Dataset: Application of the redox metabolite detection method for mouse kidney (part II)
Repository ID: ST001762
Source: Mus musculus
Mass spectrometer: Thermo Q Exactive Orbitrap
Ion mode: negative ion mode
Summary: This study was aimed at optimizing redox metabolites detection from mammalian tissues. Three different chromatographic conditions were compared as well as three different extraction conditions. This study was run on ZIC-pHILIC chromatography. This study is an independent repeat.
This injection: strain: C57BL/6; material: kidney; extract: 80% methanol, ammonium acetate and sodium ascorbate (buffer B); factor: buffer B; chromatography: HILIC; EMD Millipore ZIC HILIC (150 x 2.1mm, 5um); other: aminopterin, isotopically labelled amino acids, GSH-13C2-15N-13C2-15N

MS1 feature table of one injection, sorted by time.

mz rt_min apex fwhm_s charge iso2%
212.879 15.18 5.9e4 15 - -
138.910 15.21 2.1e5 126 - -
105.936 15.21 1.1e5 109 - -
116.924 15.21 7.3e4 10 - -
344.853 15.21 6.5e4 10 - -
400.868 15.23 6.0e4 15 - -
276.932 15.28 8.7e4 12 - -
257.924 15.28 5.4e4 7 - -
103.040 15.28 5.0e4 75 - -
159.066 15.28 4.9e4 48 - -
169.087 15.31 8.6e4 31 - -
166.023 15.31 7.3e4 115 - -
98.025 15.31 6.6e4 70 - -
220.147 15.31 5.2e4 7 - -
99.045 15.33 6.8e4 19 - -
221.182 15.33 5.0e4 9 - -
436.828 15.33 4.8e4 3 - -
131.071 15.36 5.0e4 25 - -
227.071 15.38 6.2e4 18 - -
116.933 15.38 5.2e4 10 - -
216.854 15.41 9.3e4 34 - -
176.942 15.41 6.9e4 12 - -
156.955 15.41 5.7e4 27 - -
244.875 15.46 1.1e5 63 - -
237.871 15.46 9.6e4 47 - -
351.861 15.46 5.4e4 7 - -
99.009 15.46 4.9e4 15 - -
116.924 15.51 7.3e4 22 - -
103.999 15.51 5.5e4 48 - -
238.870 15.56 9.2e4 42 - -
224.916 15.56 7.8e4 4 - -
147.030 15.56 5.4e4 34 - -
116.933 15.58 7.2e4 18 - -
239.140 15.58 5.1e4 24 - -
352.894 15.61 6.9e4 4 - -
260.929 15.61 5.5e4 12 - -
238.913 15.61 4.8e4 4 - -
74.994 15.63 1.3e5 184 - -
176.942 15.66 5.1e4 13 - -
114.020 15.66 4.9e4 10 - -
127.040 15.68 6.0e4 28 - -
150.002 15.71 5.7e4 9 - -
103.040 15.73 5.9e4 40 - -
173.082 15.76 6.5e4 6 - -
187.098 15.76 5.1e4 48 - -
362.855 15.76 5.0e4 10 - -
239.871 15.81 5.9e4 15 - -
235.121 15.91 4.9e4 10 - -
99.926 15.93 8.4e4 15 - -
116.924 15.93 6.3e4 12 - -
172.917 15.96 5.9e4 13 - -
317.891 15.96 5.6e4 3 - -
96.985 15.96 5.2e4 24 - -
168.961 15.98 5.0e4 22 - -
143.916 16.01 1.2e5 213 - -
119.050 16.01 7.1e4 34 - -
238.889 16.03 8.2e4 4 - -
187.061 16.06 5.1e4 21 - -
116.080 16.08 4.8e4 28 - -
89.024 16.11 2.9e5 168 - -
232.925 16.11 1.7e5 3 - -
154.947 16.11 1.0e5 33 - -
116.933 16.11 6.1e4 9 - -
241.144 16.13 6.2e4 16 - -
107.934 16.13 4.9e4 48 - -
115.004 16.13 4.8e4 33 - -
110.025 16.16 5.7e4 73 - -
137.024 16.16 5.2e4 46 - -
73.029 16.18 2.7e5 303 - -
169.087 16.18 6.8e4 18 - -
113.024 16.18 6.2e4 34 - -
172.142 16.18 5.2e4 22 - -
99.009 16.18 4.8e4 24 - -
116.924 16.21 6.1e4 15 - -
260.929 16.21 5.5e4 13 - -
234.932 16.21 5.4e4 12 - -
270.889 16.21 5.2e4 3 - -
213.143 16.21 5.0e4 87 - -
103.999 16.21 4.9e4 10 - -
200.958 16.23 4.9e4 25 - -
176.942 16.28 5.1e4 34 - -
172.886 16.33 5.4e4 54 - -
169.087 16.38 7.6e4 54 - -
127.040 16.38 5.0e4 58 - -
102.056 16.46 4.8e4 30 - -
138.910 16.48 1.6e5 115 - -
148.962 16.48 6.4e4 37 - -
169.123 16.48 5.1e4 25 - -
157.051 16.51 7.1e4 28 - -
116.924 16.51 6.1e4 19 - -
312.914 16.53 6.2e4 4 - -
116.933 16.53 5.1e4 12 - -
185.118 16.53 4.9e4 48 - -
212.879 16.56 5.4e4 33 - -
96.977 16.58 1.6e5 73 - -
154.947 16.60 1.0e5 34 - -
362.855 16.60 4.9e4 7 - -
460.843 16.60 4.8e4 5 - -
407.902 16.63 7.1e4 33 - -
200.174 16.68 6.0e4 48 - -
